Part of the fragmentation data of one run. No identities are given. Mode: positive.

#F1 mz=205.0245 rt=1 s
abundant (> 50 %): 84.960. less abundant (15–50 %): 98.987 102.971 116.997 135.008 144.992 163.002. low abundance (≤ 15 %): 153.020 174.983 181.013 184.969.

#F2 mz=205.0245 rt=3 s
abundant (> 50 %): 84.960 98.987. less abundant (15–50 %): 102.972 116.997 135.007 144.992 163.001. low abundance (≤ 15 %): 120.982 138.992 153.017 156.975 174.987 181.014 184.968.

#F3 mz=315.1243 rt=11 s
abundant (> 50 %): 149.060. less abundant (15–50 %): 105.033. low abundance (≤ 15 %): 116.995 134.963 152.971 158.928 159.019 176.939 177.031 186.923 194.948 222.950 232.927 250.937 269.926 276.909 294.922 312.930.

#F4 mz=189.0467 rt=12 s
abundant (> 50 %): 101.019 119.031 137.041. less abundant (15–50 %): 121.028 129.014 139.036 147.025 165.037. low abundance (≤ 15 %): 83.010 84.960 85.025 100.076 102.023 103.016 111.018 118.046 120.032 123.018 130.016 138.041 149.020 157.986 161.053 171.979 179.061.

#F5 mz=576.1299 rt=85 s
abundant (> 50 %): 254.033 415.081. less abundant (15–50 %): 192.033 210.043 218.012 228.054 236.023 272.044 327.103 345.113 397.071 416.084. low abundance (≤ 15 %): 105.033 174.023 180.065 237.027 255.036 328.107 346.112 353.079 358.061 371.092 383.080 398.074.

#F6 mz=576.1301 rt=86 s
abundant (> 50 %): 254.033 415.081. less abundant (15–50 %): 192.032 210.043 228.054 236.023 272.044 327.102 345.112 397.069 416.087. low abundance (≤ 15 %): 105.033 174.023 211.045 218.012 237.026 255.038 328.106 346.113 353.082 358.057 371.089 383.083 398.071.

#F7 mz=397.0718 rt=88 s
abundant (> 50 %): 192.033 210.044 228.054 254.034. less abundant (15–50 %): 105.035 174.023 236.023 272.043 296.055. low abundance (≤ 15 %): 162.020 193.034 211.046 218.013 229.058 255.036 278.043 327.104.

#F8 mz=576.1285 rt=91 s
abundant (> 50 %): 254.033 415.081. less abundant (15–50 %): 192.033 210.043 228.054 236.023 272.044 327.100 345.112 397.071 416.085. low abundance (≤ 15 %): 105.034 174.022 180.064 218.013 237.025 255.037 309.089 346.116 353.078 358.059 371.091 383.079 398.075.

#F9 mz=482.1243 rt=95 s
abundant (> 50 %): 259.075 277.086. less abundant (15–50 %): 278.087. low abundance (≤ 15 %): 97.992 105.034 116.004 134.012 142.017 188.037 192.035 206.048 210.044 224.058 236.059 254.034 258.004 260.062 276.014 277.023 281.070 287.101 294.062 295.100 303.066 312.072 321.076 419.054 437.063.

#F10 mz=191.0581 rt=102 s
abundant (> 50 %): 91.054. less abundant (15–50 %): 142.018 160.027 162.054. low abundance (≤ 15 %): 56.967 119.029 121.990 124.006 137.039 140.001 144.048 161.039.

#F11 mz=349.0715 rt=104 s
abundant (> 50 %): 236.059 259.076 277.086. less abundant (15–50 %): 97.991 116.001 134.013 206.046 218.049 224.060 260.060 278.076 287.099. low abundance (≤ 15 %): 91.056 142.017 152.021 188.038 191.037 207.035 210.043 232.068 242.073 254.071 261.107 270.076 279.089 279.121 293.076 296.082.

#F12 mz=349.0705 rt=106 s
abundant (> 50 %): 97.992 116.002 236.059 259.077 277.085. less abundant (15–50 %): 134.013 188.037 191.037 206.047 218.048 224.059 248.059 260.058 261.107 278.073 287.101. low abundance (≤ 15 %): 91.055 152.022 159.046 200.037 202.066 209.049 210.047 237.064 242.050 243.097 279.116 296.080.

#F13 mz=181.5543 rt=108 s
abundant (> 50 %): 91.054 142.017 160.027. less abundant (15–50 %): 105.042 124.006 139.029. low abundance (≤ 15 %): 77.040 79.056 92.056 95.050 96.013 97.991 113.966 116.003 134.027 141.025 156.973 163.042 174.986 176.022 176.980 178.038.

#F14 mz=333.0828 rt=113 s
abundant (> 50 %): 149.059. less abundant (15–50 %): 105.033 253.045 268.074 291.091. low abundance (≤ 15 %): 91.054 100.074 150.063 155.071 158.928 169.134 172.019 186.923 194.949 207.032 232.929 236.059 242.058 243.027 245.081 250.065 250.938 261.029 263.098 267.093 273.100 281.106 289.064.

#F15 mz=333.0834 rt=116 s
abundant (> 50 %): 149.059. less abundant (15–50 %): 105.034 250.939 253.046. low abundance (≤ 15 %): 84.961 100.076 106.037 150.063 184.030 194.950 198.025 207.034 214.918 220.082 221.042 222.943 224.058 232.056 232.930 250.063 254.044 261.031 263.100 268.077 279.090 281.107 289.076 291.094.

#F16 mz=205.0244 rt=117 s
abundant (> 50 %): 84.961 98.986. less abundant (15–50 %): 91.055 102.969 116.997 142.017 160.029 163.003. low abundance (≤ 15 %): 116.000 124.008 135.008 144.993 153.019 156.974 174.985 178.037 181.015 184.969.

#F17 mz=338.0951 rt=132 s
abundant (> 50 %): 162.055. less abundant (15–50 %): 100.077 221.127 258.961. low abundance (≤ 15 %): 113.023 163.059 198.995 203.116 217.004 222.132 233.969 275.044 276.970.

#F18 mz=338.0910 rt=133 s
abundant (> 50 %): 162.055. less abundant (15–50 %): 100.075 221.127 258.963. low abundance (≤ 15 %): 85.029 113.024 163.058 198.995 203.118 213.044 222.129 259.959 275.042 276.976.

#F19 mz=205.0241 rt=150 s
abundant (> 50 %): 84.961. less abundant (15–50 %): 98.986 102.971 116.998 135.009 144.993 163.002. low abundance (≤ 15 %): 56.970 91.056 120.955 120.981 130.066 138.964 153.016 174.983 181.014 184.968.

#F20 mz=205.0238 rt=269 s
abundant (> 50 %): 84.960 98.987. less abundant (15–50 %): 102.970 116.998 135.008 144.991 163.001 181.013. low abundance (≤ 15 %): 119.084 145.101 153.017 174.985.

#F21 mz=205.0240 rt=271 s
abundant (> 50 %): 84.961. less abundant (15–50 %): 98.987 116.996 135.008 144.992 163.003. low abundance (≤ 15 %): 102.971 105.071 120.980 153.017 174.982 181.014 184.969.

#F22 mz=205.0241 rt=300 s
abundant (> 50 %): 84.960. less abundant (15–50 %): 98.987 116.997 135.007 144.992 163.003. low abundance (≤ 15 %): 81.960 102.970 119.083 120.980 153.021 181.012.

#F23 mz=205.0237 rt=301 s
abundant (> 50 %): 84.960. less abundant (15–50 %): 98.986 116.998 135.008 144.991 163.002. low abundance (≤ 15 %): 81.960 102.970 120.981 153.019 181.013.

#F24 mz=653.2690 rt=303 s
abundant (> 50 %): 453.228. less abundant (15–50 %): 187.001 205.013 233.006 251.018 275.019 293.029 337.105 435.216 454.230 495.248. low abundance (≤ 15 %): 159.017 165.090 204.086 209.008 214.998 223.024 247.024 338.110 411.205 417.207 436.219 455.233 477.239 491.197 492.196 496.257 593.239.

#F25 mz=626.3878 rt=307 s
abundant (> 50 %): 415.321. less abundant (15–50 %): 379.300 397.309 416.324 433.331. low abundance (≤ 15 %): 97.065 141.017 177.126 255.210 269.188 380.301 398.314 417.333 434.336 455.309 623.032 624.036.

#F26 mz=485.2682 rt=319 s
abundant (> 50 %): 162.112. low abundance (≤ 15 %): 163.114 324.166 426.197 427.194.

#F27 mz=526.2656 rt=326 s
abundant (> 50 %): 287.200. less abundant (15–50 %): 141.019 191.105 205.122 245.154 288.202 463.231. low abundance (≤ 15 %): 113.022 159.027 165.092 192.108 206.125 217.125 250.935 285.187 367.138 380.896 464.237.

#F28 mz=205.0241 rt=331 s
abundant (> 50 %): 84.960 98.987. less abundant (15–50 %): 102.970 116.997 135.007 144.992 163.002. low abundance (≤ 15 %): 120.980 153.018.

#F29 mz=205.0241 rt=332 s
abundant (> 50 %): 84.961. less abundant (15–50 %): 98.987 116.996 144.992 163.003. low abundance (≤ 15 %): 102.969 120.981 135.007 153.019.

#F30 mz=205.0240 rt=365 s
abundant (> 50 %): 84.960. less abundant (15–50 %): 98.987 102.970 116.998 135.008 144.992 163.001. low abundance (≤ 15 %): 101.986 120.982 153.017 181.014.

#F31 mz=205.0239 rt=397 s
abundant (> 50 %): 84.961. less abundant (15–50 %): 98.986 102.971 116.997 135.007 144.992 163.003. low abundance (≤ 15 %): 153.018 181.015.

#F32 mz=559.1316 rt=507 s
abundant (> 50 %): 559.130. low abundance (≤ 15 %): 240.920 288.919 292.258.

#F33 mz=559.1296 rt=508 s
abundant (> 50 %): 559.130. low abundance (≤ 15 %): 149.020 240.916 280.912 288.918 300.884 308.909 322.867.

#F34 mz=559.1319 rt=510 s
abundant (> 50 %): 559.131. low abundance (≤ 15 %): 220.933 288.919 308.902 322.863.

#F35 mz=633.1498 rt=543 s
abundant (> 50 %): 337.104. less abundant (15–50 %): 338.105 633.150. low abundance (≤ 15 %): 158.964 226.952.

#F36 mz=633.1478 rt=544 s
abundant (> 50 %): 337.104 633.151. less abundant (15–50 %): 338.109. low abundance (≤ 15 %): 158.961 226.950 390.849.

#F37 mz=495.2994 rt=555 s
abundant (> 50 %): 495.297. low abundance (≤ 15 %): 90.976 158.965 184.891 226.951 242.851.

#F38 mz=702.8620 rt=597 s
abundant (> 50 %): 226.951. less abundant (15–50 %): 158.965 362.927. low abundance (≤ 15 %): 90.978 120.987 294.939 644.019.

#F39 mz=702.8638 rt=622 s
abundant (> 50 %): 226.951. less abundant (15–50 %): 158.964. low abundance (≤ 15 %): 90.979 227.955 265.958 294.937 337.107 362.924 430.912.

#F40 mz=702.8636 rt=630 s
abundant (> 50 %): 226.951. less abundant (15–50 %): 158.963. low abundance (≤ 15 %): 90.978 294.955 337.103 362.926.

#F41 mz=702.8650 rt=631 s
abundant (> 50 %): 226.951. less abundant (15–50 %): 158.963. low abundance (≤ 15 %): 90.980 216.926 294.937 362.927.

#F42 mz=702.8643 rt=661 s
abundant (> 50 %): 226.950. less abundant (15–50 %): 158.964. low abundance (≤ 15 %): 90.977 149.020 294.939 362.925 430.913.

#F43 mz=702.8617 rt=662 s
abundant (> 50 %): 226.951. less abundant (15–50 %): 158.963 362.926. low abundance (≤ 15 %): 90.977 294.939 430.917.

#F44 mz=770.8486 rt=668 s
abundant (> 50 %): 226.951. less abundant (15–50 %): 362.925. low abundance (≤ 15 %): 90.975 158.964 294.937 430.912.

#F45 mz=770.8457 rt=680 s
abundant (> 50 %): 226.952. less abundant (15–50 %): 362.925. low abundance (≤ 15 %): 90.976 149.020 158.964 227.955 294.937 430.911.

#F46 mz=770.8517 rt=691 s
abundant (> 50 %): 226.950. less abundant (15–50 %): 158.964 362.927. low abundance (≤ 15 %): 294.940 430.914.

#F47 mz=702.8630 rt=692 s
abundant (> 50 %): 226.951. less abundant (15–50 %): 158.964. low abundance (≤ 15 %): 90.977 294.938 362.926 430.910.

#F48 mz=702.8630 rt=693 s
abundant (> 50 %): 226.951. less abundant (15–50 %): 158.964 362.927. low abundance (≤ 15 %): 90.977 294.939 430.911.

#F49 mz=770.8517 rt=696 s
abundant (> 50 %): 226.951. less abundant (15–50 %): 158.965 362.926 430.912. low abundance (≤ 15 %): 227.955 256.960 294.939.

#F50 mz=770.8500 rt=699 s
abundant (> 50 %): 226.951. less abundant (15–50 %): 158.964 362.926 430.915.

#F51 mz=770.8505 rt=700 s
abundant (> 50 %): 226.951. less abundant (15–50 %): 158.964 362.926. low abundance (≤ 15 %): 90.979 256.962 294.938 430.915.

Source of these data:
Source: Homo sapiens
Acquired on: impact
Preparation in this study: C18 reversed-phase UHPLC on a Bruker Maxis Impact, positive polarity LC-MS/MS. Solvent blanks, standard mixes and swab blanks run alongside samples.
Method: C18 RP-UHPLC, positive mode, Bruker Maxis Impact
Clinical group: type 1 diabetes
Material: Urine
Study: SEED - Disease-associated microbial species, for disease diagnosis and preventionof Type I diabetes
